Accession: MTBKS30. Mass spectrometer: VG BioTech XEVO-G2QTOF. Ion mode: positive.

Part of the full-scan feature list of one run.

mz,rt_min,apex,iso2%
84.045,0.96,1.1e3,-
82.027,1.34,1.4e2,-
163.039,2.43,1.5e2,-
105.070,2.83,1.6e2,-
131.086,5.12,3.5e1,-
169.087,5.31,6.6e1,-
547.198,5.38,3.7e2,-
169.085,5.75,1.4e3,-
567.229,5.75,1.3e3,-
531.206,5.76,1.1e3,-
397.216,5.77,9.4e1,-
416.230,5.79,5.1e1,-
1170.458,5.80,8.2e2,-
568.232,5.80,5.5e2,-
470.254,5.80,2.6e2,-
433.242,5.80,1.7e2,-
451.247,5.81,2.5e2,-
170.089,5.81,2.3e2,-
381.138,5.81,1.8e2,-
488.266,5.81,1.2e2,-
434.242,5.81,1.0e2,-
531.185,5.81,1.0e2,-
1036.499,5.81,9.2e1,-
1089.484,5.83,1.6e2,-
301.180,5.86,1.6e2,-
1089.515,5.88,4.4e2,-
301.193,5.94,3.2e1,-
405.281,6.71,3.4e2,-
423.289,6.72,4.4e3,-
406.289,6.72,1.1e2,-
690.349,6.74,1.7e2,-
171.074,6.87,6.3e1,-
123.081,6.93,3.0e2,-
452.255,7.25,6.0e1,-
457.367,10.58,1.0e2,-
104.105,12.23,7.2e1,-
141.958,13.05,1.7e2,-
141.955,13.23,1.7e2,-
97.967,13.31,8.5e1,-
141.963,13.32,9.1e1,-
141.959,13.35,1.5e2,-
97.970,13.36,1.9e2,-
141.957,13.45,1.8e2,-
